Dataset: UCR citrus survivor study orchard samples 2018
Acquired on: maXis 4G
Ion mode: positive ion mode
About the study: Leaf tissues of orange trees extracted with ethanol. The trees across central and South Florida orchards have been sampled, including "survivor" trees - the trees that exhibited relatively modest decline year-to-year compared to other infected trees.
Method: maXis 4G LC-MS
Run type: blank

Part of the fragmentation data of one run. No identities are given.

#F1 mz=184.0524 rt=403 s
strong (>30%): 141.957 161.037 170.046 179.045 182.054
medium (5-30%): 143.025 152.034 159.972 160.050 177.978

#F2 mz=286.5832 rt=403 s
strong (>30%): 229.088 266.069
medium (5-30%): 141.071 187.041 248.066 257.062 265.090 266.246 275.078 283.081

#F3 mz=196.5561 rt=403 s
strong (>30%): 152.030 161.037 170.042 179.046
medium (5-30%): 129.070 133.041 143.028 169.065 185.061 193.056

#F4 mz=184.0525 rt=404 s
strong (>30%): 128.059 129.067 141.961 143.025 156.140 159.968 161.037 170.039 179.048 182.048

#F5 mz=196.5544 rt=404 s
strong (>30%): 152.031 161.035 170.042 179.044
medium (5-30%): 134.020 155.087 165.069 182.051 185.058 193.057

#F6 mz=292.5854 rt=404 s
strong (>30%): 251.070
medium (5-30%): 252.073 269.078
weak (<5%): 290.078

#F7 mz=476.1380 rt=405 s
strong (>30%): 251.069
medium (5-30%): 229.085 269.078 371.103
weak (<5%): 252.071 266.073

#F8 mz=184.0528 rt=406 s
strong (>30%): 97.969 123.084 134.020 161.032 169.090 170.043 173.049 173.936 179.048 182.051

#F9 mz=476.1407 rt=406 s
strong (>30%): 251.069
medium (5-30%): 229.086 252.071 269.081 371.114
weak (<5%): 245.117 246.119

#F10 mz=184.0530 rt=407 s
strong (>30%): 141.962 152.029 155.080 159.972 161.035 170.045 179.046 182.050
medium (5-30%): 89.962 173.057

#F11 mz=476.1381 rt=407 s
strong (>30%): 251.069
medium (5-30%): 229.087 252.071 269.081
weak (<5%): 245.117 371.110

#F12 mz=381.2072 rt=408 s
strong (>30%): 313.147 371.104
medium (5-30%): 201.054 229.088 257.088 266.068 271.099 303.054 314.139 314.213

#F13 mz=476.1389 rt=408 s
strong (>30%): 251.069
medium (5-30%): 229.087 252.071 269.080 371.103

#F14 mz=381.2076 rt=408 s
strong (>30%): 257.078 313.142 371.108
medium (5-30%): 170.038 187.075 245.083 275.071 303.052 368.105 375.041

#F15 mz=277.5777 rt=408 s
strong (>30%): 266.071 275.072
medium (5-30%): 175.042 197.057 213.054 219.015 243.095 257.066 273.073 274.094

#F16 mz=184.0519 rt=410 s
strong (>30%): 141.956 159.968 161.036 170.041 178.057 179.047 182.051
medium (5-30%): 143.028 162.043 173.047

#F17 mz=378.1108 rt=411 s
strong (>30%): 313.146
medium (5-30%): 215.036 215.070 216.070 227.070 229.087 257.083 271.101 282.105 285.108

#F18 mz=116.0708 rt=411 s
strong (>30%): 116.071
weak (<5%): 91.953

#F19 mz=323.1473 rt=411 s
strong (>30%): 281.078 282.085 323.149
medium (5-30%): 243.035 271.095 283.082 285.115 290.079 299.084 302.092

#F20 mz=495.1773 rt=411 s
strong (>30%): 251.067 265.084
medium (5-30%): 266.086 267.099 268.109 269.079
weak (<5%): 285.111

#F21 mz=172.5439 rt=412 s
strong (>30%): 132.005 150.016
medium (5-30%): 127.051 130.063 143.027 148.958 149.943 151.002 170.044 170.073

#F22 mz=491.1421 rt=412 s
strong (>30%): 251.068 265.083 267.101
medium (5-30%): 229.082 260.099 266.091 269.078 283.095 386.114
weak (<5%): 285.110

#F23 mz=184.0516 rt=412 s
strong (>30%): 159.969 161.034 170.041 182.052
medium (5-30%): 113.962 127.975 141.957 143.027 152.030 178.056

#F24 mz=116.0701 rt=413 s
strong (>30%): 116.070
medium (5-30%): 92.949

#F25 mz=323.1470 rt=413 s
strong (>30%): 281.078 323.150
medium (5-30%): 213.054 243.061 259.102 266.074 282.086 290.081 299.086 310.155

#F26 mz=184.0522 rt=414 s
strong (>30%): 84.960 159.975 161.037 170.044 179.047 182.051
medium (5-30%): 125.102 141.952 143.028 155.985

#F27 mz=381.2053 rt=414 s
strong (>30%): 257.081 313.141 371.101
medium (5-30%): 123.040 211.080 215.033 229.080 251.075 275.059 314.147

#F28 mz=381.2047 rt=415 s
strong (>30%): 313.142 371.105
medium (5-30%): 157.063 173.062 248.062 257.075 275.072 313.205 362.101 381.206

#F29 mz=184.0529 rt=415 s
strong (>30%): 161.033 170.041 179.046 182.054
medium (5-30%): 123.080 153.070 156.041 165.101 173.046 178.059

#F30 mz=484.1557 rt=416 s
strong (>30%): 213.055 229.086 259.093 273.080 379.126
medium (5-30%): 145.064 199.076 260.098 275.073 282.091

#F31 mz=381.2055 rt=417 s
strong (>30%): 313.146 371.105
medium (5-30%): 187.038 257.088 266.074 285.147 314.147 362.106 379.169 379.258

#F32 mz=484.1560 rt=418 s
strong (>30%): 243.103 259.097
medium (5-30%): 229.091 245.118 252.075 253.076 269.075 369.112 370.097 379.122

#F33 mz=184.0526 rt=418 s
strong (>30%): 161.035 170.043
medium (5-30%): 97.967 142.053 143.024 152.029 159.969 177.042 179.045 182.050

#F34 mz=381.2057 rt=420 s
strong (>30%): 257.076 313.145 371.105
medium (5-30%): 165.075 213.053 215.030 229.087 265.093 275.072 379.264

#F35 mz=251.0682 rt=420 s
strong (>30%): 251.069
weak (<5%): 90.976 137.057 164.943 165.084 177.062 187.114 202.936 204.016 206.140

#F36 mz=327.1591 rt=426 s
strong (>30%): 327.162
medium (5-30%): 239.070 241.049 245.082 253.088 255.063 259.101 271.097 285.113 297.114

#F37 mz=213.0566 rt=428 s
strong (>30%): 213.054
medium (5-30%): 84.959 161.037 171.076 182.112 186.074 193.050 195.107 199.045 201.079

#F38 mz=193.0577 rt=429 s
strong (>30%): 135.049 142.919 150.019 152.031 161.033 170.041 171.214 178.056 179.046 191.056

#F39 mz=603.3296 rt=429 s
strong (>30%): 125.057 345.243 346.246 349.142
medium (5-30%): 81.031 135.113 243.172 244.174 281.074 491.142

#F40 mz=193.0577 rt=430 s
strong (>30%): 152.031 155.084 161.036 170.043
medium (5-30%): 127.054 143.024 160.017 178.054 190.060 193.055

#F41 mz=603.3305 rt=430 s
strong (>30%): 345.242 349.140
medium (5-30%): 81.031 125.054 229.086 243.171 281.078 346.248 350.145 491.142

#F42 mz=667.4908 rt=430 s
strong (>30%): 243.169 345.239 349.140
medium (5-30%): 81.032 123.039 125.053 346.245 388.109 405.127 481.088

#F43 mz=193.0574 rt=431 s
strong (>30%): 152.030 161.035 170.041 179.046 187.060 193.059
medium (5-30%): 124.953 135.043 155.046 166.054

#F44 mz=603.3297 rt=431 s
strong (>30%): 243.174 345.244 349.146
medium (5-30%): 81.031 125.057 183.096 281.082 346.247 386.110 491.151

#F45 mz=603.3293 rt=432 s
strong (>30%): 125.057 243.168 345.241 349.140
medium (5-30%): 81.031 244.175 281.079 346.245 386.105 491.138

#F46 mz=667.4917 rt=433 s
strong (>30%): 243.173 345.243 349.140
medium (5-30%): 81.032 109.102 244.170 259.097 261.186 343.231 346.243

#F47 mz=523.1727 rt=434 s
strong (>30%): 265.083 281.080
medium (5-30%): 159.032 229.088 266.086 267.098 280.123 282.089 299.090 400.192

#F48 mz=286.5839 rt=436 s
strong (>30%): 229.085 266.068 275.075
medium (5-30%): 175.036 185.061 187.075 230.086 234.057 240.903 269.227

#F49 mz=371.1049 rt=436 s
strong (>30%): 121.067 258.075 267.034 281.044 284.052 286.062 310.074 335.117 348.092 369.126

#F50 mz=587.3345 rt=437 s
strong (>30%): 243.170 345.244 346.241 349.143
medium (5-30%): 81.031 125.057 265.081 331.219 371.104 476.146

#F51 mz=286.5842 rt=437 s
strong (>30%): 131.051 229.087 266.069 275.075
medium (5-30%): 211.071 211.104 264.068 267.031 274.077 275.039

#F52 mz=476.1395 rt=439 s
strong (>30%): 251.068
medium (5-30%): 229.089 230.083 245.117 257.073 269.079 270.084 371.109 380.111
weak (<5%): 266.067

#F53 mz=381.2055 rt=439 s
strong (>30%): 313.147 371.110
medium (5-30%): 201.057 257.080 266.072 271.094 275.077 314.148 339.031 379.089

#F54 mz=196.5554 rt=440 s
strong (>30%): 143.024 152.031 161.036 170.040
medium (5-30%): 129.072 155.085 178.987 179.050 184.049 193.058

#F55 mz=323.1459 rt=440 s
strong (>30%): 281.078 323.146
medium (5-30%): 199.041 239.073 241.053 282.077 285.114 290.088 297.114 299.087

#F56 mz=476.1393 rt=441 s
strong (>30%): 251.068
medium (5-30%): 229.088 245.116 252.069 266.069 269.083 275.074 371.100 380.110
weak (<5%): 270.084

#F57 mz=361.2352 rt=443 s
strong (>30%): 361.239
medium (5-30%): 97.057 109.071 159.031 208.948 211.026 227.069 267.029 291.092 339.084

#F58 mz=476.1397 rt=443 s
strong (>30%): 251.068
medium (5-30%): 229.087 252.071 266.066 269.082 371.103
weak (<5%): 380.111

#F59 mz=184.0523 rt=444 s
strong (>30%): 128.946 134.024 141.958 142.982 152.030 155.084 159.971 169.953 170.041 179.048

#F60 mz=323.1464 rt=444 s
strong (>30%): 281.080
medium (5-30%): 182.004 229.047 235.136 239.068 255.067 259.096 285.104 299.087 321.243

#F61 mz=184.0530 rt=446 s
strong (>30%): 161.036 170.041 182.052
medium (5-30%): 144.003 152.031 156.135 160.044 173.043 178.054 179.050

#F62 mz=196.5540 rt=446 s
strong (>30%): 161.033 170.040 179.046 182.049 193.056
medium (5-30%): 134.021 143.024 155.084 184.049 185.058

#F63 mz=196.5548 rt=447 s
strong (>30%): 170.040
medium (5-30%): 115.028 143.026 152.034 155.087 161.036 173.046 179.048 182.051 193.056

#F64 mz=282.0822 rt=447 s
strong (>30%): 95.088 121.102 126.070 139.011 171.002 182.041 190.072 258.076 275.052 280.084

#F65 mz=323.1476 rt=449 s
strong (>30%): 281.078
medium (5-30%): 123.040 166.073 183.077 199.042 211.075 239.134 282.083 290.093 299.091

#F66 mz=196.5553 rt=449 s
strong (>30%): 152.030 161.037 170.042 179.047 182.050 193.056
medium (5-30%): 134.017 173.046 183.080 184.062

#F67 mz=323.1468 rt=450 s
strong (>30%): 271.096 281.077 323.144
medium (5-30%): 211.072 222.904 241.054 275.051 290.083 297.117 321.247

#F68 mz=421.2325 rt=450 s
strong (>30%): 421.236
medium (5-30%): 105.067 146.979 264.074 275.075 311.114 321.147 364.653 419.148 419.254

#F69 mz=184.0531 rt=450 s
strong (>30%): 150.012 170.041 182.054
medium (5-30%): 113.963 129.092 139.028 153.073 155.047 161.037 179.043

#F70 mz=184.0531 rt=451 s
strong (>30%): 113.966 152.036 155.037 155.073 156.139 161.035 161.066 170.040 173.044 182.049

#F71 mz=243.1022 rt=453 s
strong (>30%): 189.054 243.103
medium (5-30%): 115.053 131.049 159.044 173.058 175.040 187.041 201.055 213.057

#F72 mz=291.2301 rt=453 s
strong (>30%): 251.069 269.079
medium (5-30%): 109.063 213.057 226.048 230.085 266.066 267.049 275.075 291.231

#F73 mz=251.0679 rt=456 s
strong (>30%): 251.071
medium (5-30%): 143.080 157.182 161.133 189.984 191.067 195.096 213.054

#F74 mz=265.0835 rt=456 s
strong (>30%): 131.090 139.054 142.020 155.105 177.041 179.990 183.013 213.059 218.073 263.205

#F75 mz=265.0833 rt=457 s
strong (>30%): 265.081
medium (5-30%): 113.059 149.015 173.132 177.049 195.052 202.899 218.071 228.984 253.070

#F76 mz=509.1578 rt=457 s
strong (>30%): 251.067 265.085 281.079
medium (5-30%): 252.070 267.100 269.077 282.084 299.087
weak (<5%): 266.094 283.093

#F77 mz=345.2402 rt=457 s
strong (>30%): 81.032 125.056 177.047 229.084 243.174 305.161 345.245
medium (5-30%): 159.029 244.195 299.886

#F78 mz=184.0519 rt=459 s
strong (>30%): 124.035 138.035 155.085 160.020 170.040 177.044 182.050
medium (5-30%): 142.999 149.008 165.073

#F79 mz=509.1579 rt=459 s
strong (>30%): 251.068 281.079
medium (5-30%): 252.070 265.085 266.085 269.078 282.081 299.089 507.177

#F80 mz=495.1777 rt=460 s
strong (>30%): 265.083
medium (5-30%): 251.069 252.071 266.089 267.096 269.086 285.113
weak (<5%): 123.042 365.133 493.273

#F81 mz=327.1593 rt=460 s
strong (>30%): 239.070 271.098 297.113 327.161
medium (5-30%): 211.073 213.053 253.085 259.095 285.109 286.117

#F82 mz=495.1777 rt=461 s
strong (>30%): 251.069 265.084
medium (5-30%): 252.071 266.086 267.099 268.104 269.077

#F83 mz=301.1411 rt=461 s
strong (>30%): 175.038 281.076 290.085 301.143
medium (5-30%): 107.080 123.042 135.081 257.044 268.060 272.074

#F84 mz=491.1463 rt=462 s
strong (>30%): 265.082
medium (5-30%): 229.085 245.113 251.068 266.081 267.100 269.074 281.099 386.110
weak (<5%): 246.122

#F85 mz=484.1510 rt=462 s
strong (>30%): 229.086 259.096
medium (5-30%): 183.078 245.114 251.070 260.099 370.111 378.109 379.129 391.102

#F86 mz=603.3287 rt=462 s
strong (>30%): 345.241 346.243 349.143
medium (5-30%): 81.031 125.055 175.040 243.169 281.078 350.142 386.116

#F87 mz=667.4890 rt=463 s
strong (>30%): 81.030 125.061 243.174 345.241 349.140
medium (5-30%): 379.069 417.125 434.094 506.148 538.993

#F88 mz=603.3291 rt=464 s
strong (>30%): 345.240 349.143
medium (5-30%): 80.948 81.031 125.056 126.060 163.146 243.173 346.246 491.143

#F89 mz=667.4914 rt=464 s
strong (>30%): 243.172 345.239
medium (5-30%): 81.032 125.058 329.374 339.032 346.244 349.154 437.188 448.037

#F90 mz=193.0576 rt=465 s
strong (>30%): 161.038 170.040
medium (5-30%): 115.035 129.072 135.043 136.050 156.044 182.052 183.072 187.060

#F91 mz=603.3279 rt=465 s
strong (>30%): 81.032 125.059 243.172 345.241 346.243 349.142
medium (5-30%): 244.172 275.073 281.081 376.118

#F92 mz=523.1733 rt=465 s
strong (>30%): 265.084 281.076
medium (5-30%): 149.023 205.084 266.083 267.099 299.090 322.901 371.103 387.112

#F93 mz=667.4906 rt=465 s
strong (>30%): 243.171 345.243 346.245 349.142
medium (5-30%): 81.031 107.083 125.055 229.087 235.085 249.013

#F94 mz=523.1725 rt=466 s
strong (>30%): 265.085 281.081
medium (5-30%): 141.022 266.088 267.099 268.101 282.085 299.086 411.153
weak (<5%): 225.105

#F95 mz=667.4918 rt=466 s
strong (>30%): 243.175 345.240 346.246 349.139
medium (5-30%): 81.030 125.057 163.148 183.095 272.984 345.201

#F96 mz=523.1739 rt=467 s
strong (>30%): 265.082 281.079
medium (5-30%): 266.087 267.097 282.080 285.111 299.090 358.147 368.055 450.661

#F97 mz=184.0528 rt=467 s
strong (>30%): 81.065 113.962 123.080 161.035 166.024 170.040 179.047 182.053
medium (5-30%): 170.081 173.044

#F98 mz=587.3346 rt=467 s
strong (>30%): 243.172 265.083 345.238 349.141
medium (5-30%): 125.060 267.091 345.063 346.240 371.106 476.136

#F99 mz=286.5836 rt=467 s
strong (>30%): 229.087 257.066 266.071 275.074
medium (5-30%): 139.154 144.059 174.999 175.038 241.844 259.084

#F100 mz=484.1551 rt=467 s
strong (>30%): 259.097 369.106
medium (5-30%): 189.056 229.091 245.120 252.066 253.085 283.132 371.107 444.996
